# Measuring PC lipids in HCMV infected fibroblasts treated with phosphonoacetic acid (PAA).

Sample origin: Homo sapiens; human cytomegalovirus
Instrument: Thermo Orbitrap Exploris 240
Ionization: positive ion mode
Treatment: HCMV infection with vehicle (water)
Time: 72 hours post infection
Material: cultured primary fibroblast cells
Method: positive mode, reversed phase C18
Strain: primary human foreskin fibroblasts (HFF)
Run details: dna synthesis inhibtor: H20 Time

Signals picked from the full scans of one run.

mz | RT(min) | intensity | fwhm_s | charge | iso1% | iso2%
457.2772 | 22.07 | 1.1e5 | 5 | - | - | -
497.3814 | 22.07 | 1.1e5 | 14 | 1 | 38 | -
556.8598 | 22.07 | 9.6e4 | 12 | - | - | -
622.3964 | 22.07 | 8.4e4 | 10 | - | - | -
378.9002 | 22.09 | 8.4e4 | 12 | - | - | -
760.8227 | 22.09 | 7.7e4 | 15 | - | - | -
555.3537 | 22.10 | 2.0e5 | 12 | 2 | 74 | -
643.4061 | 22.10 | 1.5e5 | 10 | 1 | 29 | -
650.8497 | 22.10 | 7.3e4 | 16 | - | - | -
621.3929 | 22.12 | 1.8e5 | 12 | 2 | 66 | -
599.3798 | 22.12 | 1.8e5 | 11 | 2 | 61 | -
310.9129 | 22.12 | 8.5e4 | 18 | - | - | -
595.9150 | 22.12 | 6.9e4 | 11 | - | - | -
578.3702 | 22.12 | 6.5e4 | 12 | - | - | -
216.1958 | 22.14 | 9.0e4 | 45 | - | - | -
255.9780 | 22.14 | 7.3e4 | 11 | - | - | -
687.9338 | 22.14 | 7.0e4 | 6 | - | - | -
665.9208 | 22.15 | 9.8e4 | 12 | - | - | -
527.9275 | 22.15 | 7.1e4 | 11 | - | - | -
687.4325 | 22.18 | 8.9e4 | 15 | - | - | -
323.9655 | 22.18 | 8.6e4 | 14 | - | - | -
202.1802 | 22.18 | 8.5e4 | 44 | - | - | -
731.9609 | 22.18 | 6.3e4 | 10 | - | - | -
665.4191 | 22.20 | 1.2e5 | 13 | 1 | 27 | 20
379.0139 | 22.22 | 1.4e5 | 4 | - | - | -
230.2114 | 22.22 | 6.6e4 | 45 | - | - | -
790.5592 | 22.23 | 9.1e4 | 29 | - | - | -
709.4458 | 22.23 | 6.3e4 | 12 | 2 | 91 | -
786.6009 | 22.39 | 4.2e5 | 4 | 1 | 45 | -
732.5535 | 22.39 | 4.0e5 | 4 | 1 | 40 | 18
788.6161 | 22.39 | 2.3e5 | 4 | 1 | 49 | -
758.5696 | 22.39 | 2.1e5 | 7 | 1 | 46 | -
703.5750 | 22.39 | 1.8e5 | 4 | 1 | 31 | -
746.5692 | 22.39 | 8.9e4 | 7 | - | - | -
784.5851 | 22.39 | 8.4e4 | 5 | - | - | -
706.5384 | 22.39 | 7.9e4 | 7 | - | - | -
782.5695 | 22.39 | 7.5e4 | 7 | - | - | -
810.6007 | 22.39 | 7.2e4 | 5 | - | - | -
306.8517 | 22.48 | 6.4e4 | 27 | - | - | -
513.8425 | 22.60 | 2.2e5 | 4 | - | - | -
467.8369 | 22.60 | 8.1e4 | 5 | - | - | -
513.8425 | 22.75 | 2.0e5 | 6 | - | - | -
379.0139 | 22.75 | 6.1e4 | 5 | - | - | -
467.8370 | 22.77 | 8.9e4 | 6 | - | - | -
485.8113 | 22.77 | 7.3e4 | 5 | - | - | -
471.7956 | 22.77 | 6.0e4 | 6 | - | - | -
513.8425 | 23.08 | 3.1e5 | 7 | 1 | 17 | -
453.7848 | 23.08 | 7.4e4 | 6 | - | - | -
485.8113 | 23.11 | 1.6e5 | 6 | 1 | 13 | -
481.8169 | 23.11 | 1.4e5 | 7 | - | - | -
467.8370 | 23.11 | 1.4e5 | 6 | - | - | -
471.7957 | 23.11 | 1.1e5 | 6 | - | - | -
467.8013 | 23.11 | 9.6e4 | 6 | 1 | 25 | 17
481.8890 | 23.11 | 9.0e4 | 6 | - | - | -
509.8483 | 23.11 | 8.6e4 | 7 | - | - | -
453.8581 | 23.11 | 6.3e4 | 6 | - | - | -
379.0138 | 23.11 | 5.9e4 | 7 | - | - | -
485.8113 | 23.58 | 6.7e5 | 4 | - | - | -
467.8369 | 23.58 | 4.2e5 | 5 | - | - | -
471.7957 | 23.58 | 3.5e5 | 4 | - | - | -
453.7849 | 23.58 | 3.4e5 | 4 | - | - | -
481.8892 | 23.58 | 2.1e5 | 6 | - | - | -
835.2391 | 24.61 | 6.5e4 | 136 | - | - | -
760.5850 | 24.96 | 6.0e4 | 6 | - | - | -
274.2739 | 26.47 | 1.3e5 | 17 | - | - | -
277.1797 | 26.49 | 2.0e5 | 25 | - | - | -
295.1902 | 26.52 | 8.5e4 | 24 | - | - | -
521.8281 | 26.52 | 7.6e4 | 5 | - | - | -
543.3398 | 26.54 | 9.2e4 | 11 | 2 | 88 | -
309.2058 | 26.54 | 9.1e4 | 18 | - | - | -
587.3662 | 26.54 | 8.8e4 | 9 | - | - | -
290.2689 | 26.54 | 8.2e4 | 20 | - | - | -
317.1723 | 26.54 | 7.6e4 | 14 | - | - | -
499.3137 | 26.55 | 8.8e4 | 9 | 2 | 73 | -
609.8812 | 26.55 | 7.9e4 | 9 | - | - | -
565.3531 | 26.57 | 9.3e4 | 10 | - | - | -
236.1726 | 26.57 | 8.0e4 | 36 | - | - | -
609.3795 | 26.57 | 6.0e4 | 11 | - | - | -
515.4240 | 26.59 | 7.5e4 | 13 | - | - | -
501.4084 | 26.59 | 6.1e4 | 11 | - | - | -
936.5676 | 26.60 | 1.4e5 | 10 | 1 | 66 | -
221.1172 | 26.60 | 1.4e5 | 26 | - | - | -
521.3268 | 26.60 | 1.0e5 | 9 | - | - | -
595.3715 | 26.60 | 9.1e4 | 13 | - | - | -
981.5977 | 26.60 | 9.1e4 | 11 | - | - | -
1024.6203 | 26.60 | 7.2e4 | 10 | - | - | -
761.2203 | 26.62 | 1.3e5 | 286 | - | - | -
892.5414 | 26.63 | 1.8e5 | 10 | 1 | 41 | -
804.4893 | 26.63 | 1.7e5 | 12 | 1 | 44 | -
848.5156 | 26.63 | 1.6e5 | 9 | 1 | 66 | -
760.4630 | 26.63 | 1.4e5 | 13 | 1 | 51 | -
639.3976 | 26.63 | 7.7e4 | 8 | - | - | -
760.5845 | 26.65 | 2.4e5 | 4 | - | - | -
716.4365 | 26.65 | 1.3e5 | 16 | 1 | 51 | -
573.3581 | 26.65 | 1.1e5 | 13 | - | - | -
291.1954 | 26.65 | 1.1e5 | 14 | - | - | -
595.8729 | 26.65 | 1.1e5 | 7 | - | - | -
732.5507 | 26.65 | 7.8e4 | 23 | - | - | -
432.8852 | 26.65 | 7.5e4 | 12 | - | - | -
327.0779 | 26.65 | 6.7e4 | 14 | - | - | -
258.1800 | 26.65 | 6.6e4 | 10 | - | - | -
205.0858 | 26.67 | 1.9e5 | 14 | - | - | -
529.4397 | 26.67 | 9.1e4 | 12 | - | - | -
486.3554 | 26.67 | 8.1e4 | 12 | - | - | -
249.1849 | 26.68 | 1.0e5 | 16 | - | - | -
672.4103 | 26.68 | 1.0e5 | 13 | - | - | -
402.3578 | 26.68 | 9.2e4 | 13 | - | - | -
628.3841 | 26.68 | 9.2e4 | 5 | - | - | -
314.1467 | 26.68 | 9.0e4 | 22 | - | - | -
223.0636 | 26.68 | 6.1e4 | 14 | - | - | -
372.2169 | 26.70 | 1.3e5 | 18 | - | - | -
600.4678 | 26.70 | 1.2e5 | 17 | - | - | -
399.2507 | 26.70 | 1.2e5 | 18 | - | - | -
251.1641 | 26.70 | 9.6e4 | 12 | - | - | -
688.5205 | 26.70 | 8.9e4 | 13 | - | - | -
634.4521 | 26.70 | 8.1e4 | 15 | - | - | -
544.1374 | 26.71 | 1.2e5 | 15 | - | - | -
500.3709 | 26.71 | 9.5e4 | 12 | - | - | -
400.2481 | 26.71 | 9.2e4 | 13 | - | - | -
678.4786 | 26.71 | 8.6e4 | 13 | - | - | -
722.5042 | 26.71 | 7.1e4 | 9 | - | - | -
546.3994 | 26.71 | 6.6e4 | 12 | - | - | -
766.5323 | 26.71 | 6.1e4 | 14 | - | - | -
570.4573 | 26.73 | 3.8e5 | 16 | 1 | 48 | -
1040.6315 | 26.73 | 1.6e5 | 6 | - | - | -
551.3450 | 26.73 | 1.6e5 | 5 | 2 | 45 | -
996.6047 | 26.73 | 1.4e5 | 12 | - | - | -
909.5556 | 26.73 | 1.3e5 | 9 | - | - | -
386.2326 | 26.73 | 1.0e5 | 15 | - | - | -
906.2595 | 26.73 | 9.6e4 | 14 | - | - | -
450.2767 | 26.73 | 8.3e4 | 14 | - | - | -
1084.6576 | 26.73 | 7.3e4 | 13 | - | - | -
230.2478 | 26.73 | 6.6e4 | 16 | - | - | -
313.1434 | 26.75 | 3.8e5 | 15 | - | - | -
614.4834 | 26.75 | 2.7e5 | 17 | - | - | -
556.4416 | 26.75 | 2.3e5 | 14 | - | - | -
952.5775 | 26.75 | 1.8e5 | 11 | 1 | 64 | -
644.4940 | 26.75 | 1.7e5 | 8 | - | - | -
746.5628 | 26.75 | 1.1e5 | 9 | - | - | -
659.5130 | 26.75 | 1.0e5 | 13 | - | - | -
628.8586 | 26.75 | 8.6e4 | 18 | - | - | -
529.3319 | 26.75 | 8.0e4 | 13 | - | - | -
462.3059 | 26.76 | 2.8e5 | 18 | - | - | -
490.3373 | 26.76 | 2.6e5 | 16 | 1 | 34 | -
663.5225 | 26.76 | 2.4e5 | 11 | - | - | -
475.2970 | 26.76 | 2.1e5 | 12 | 1 | 28 | -
512.4154 | 26.76 | 2.1e5 | 16 | - | - | -
303.2251 | 26.76 | 1.8e5 | 7 | - | - | -
476.3216 | 26.76 | 1.8e5 | 8 | - | - | -
677.5377 | 26.76 | 1.6e5 | 13 | - | - | -
649.5067 | 26.76 | 1.3e5 | 13 | - | - | -
497.2790 | 26.76 | 1.2e5 | 12 | - | - | -
732.4467 | 26.76 | 1.1e5 | 16 | - | - | -
220.1777 | 26.76 | 1.0e5 | 24 | - | - | -
640.2980 | 26.76 | 8.6e4 | 16 | - | - | -
716.5512 | 26.76 | 6.9e4 | 7 | - | - | -
590.4271 | 26.76 | 6.9e4 | 14 | - | - | -
549.3897 | 26.76 | 6.6e4 | 11 | - | - | -
562.4016 | 26.78 | 6.6e5 | 13 | 1 | 41 | -
403.2327 | 26.78 | 3.7e5 | 18 | 1 | 27 | -
425.2145 | 26.78 | 2.2e5 | 15 | 1 | 28 | -
864.5261 | 26.78 | 2.0e5 | 12 | - | - | -
908.5522 | 26.78 | 2.0e5 | 10 | - | - | -
468.3893 | 26.78 | 1.8e5 | 16 | 1 | 39 | -
776.4730 | 26.78 | 1.4e5 | 13 | 1 | 40 | -
672.5256 | 26.78 | 1.3e5 | 13 | - | - | -
377.3260 | 26.78 | 6.1e4 | 8 | - | - | -
504.3528 | 26.80 | 3.1e5 | 15 | 1 | 27 | -
658.5100 | 26.80 | 1.9e5 | 16 | - | - | -
820.4994 | 26.80 | 1.5e5 | 11 | 1 | 80 | -
329.1592 | 26.80 | 1.3e5 | 5 | - | - | -
519.3345 | 26.80 | 6.3e4 | 10 | - | - | -
576.4174 | 26.81 | 7.8e5 | 13 | 1 | 48 | -
548.3860 | 26.81 | 2.1e5 | 11 | - | - | -
269.2476 | 26.81 | 6.7e4 | 19 | - | - | -
534.3705 | 26.83 | 1.5e5 | 13 | 1 | 54 | -
492.3232 | 26.83 | 8.4e4 | 8 | - | - | -
321.2400 | 26.83 | 8.0e4 | 11 | - | - | -
482.4050 | 26.84 | 4.1e5 | 16 | - | - | -
615.4870 | 26.84 | 1.1e5 | 16 | - | - | -
371.1012 | 26.84 | 1.1e5 | 23 | - | - | -
428.3369 | 26.84 | 1.1e5 | 19 | - | - | -
733.4509 | 26.84 | 1.0e5 | 16 | - | - | -
439.3823 | 26.84 | 9.6e4 | 10 | - | - | -
585.4763 | 26.84 | 7.9e4 | 13 | - | - | -
526.4310 | 26.86 | 3.7e5 | 18 | 1 | 40 | -
219.1743 | 26.86 | 3.6e5 | 39 | - | - | -
420.3320 | 26.86 | 1.1e5 | 16 | - | - | -
226.1995 | 26.86 | 7.5e4 | 8 | - | - | -
654.3136 | 26.86 | 6.2e4 | 6 | - | - | -
430.3889 | 26.88 | 2.9e5 | 13 | - | - | -
251.0467 | 26.88 | 2.9e5 | 17 | - | - | -
628.4991 | 26.88 | 1.8e5 | 8 | 1 | 28 | -
424.3632 | 26.88 | 1.5e5 | 6 | - | - | -
554.1757 | 26.88 | 1.1e5 | 12 | - | - | -
494.3843 | 26.88 | 8.3e4 | 10 | - | - | -
907.2600 | 26.88 | 8.0e4 | 28 | - | - | -
343.2115 | 26.89 | 1.4e5 | 15 | - | - | -
483.4084 | 26.89 | 1.3e5 | 13 | - | - | -
675.1471 | 26.89 | 1.3e5 | 10 | - | - | -
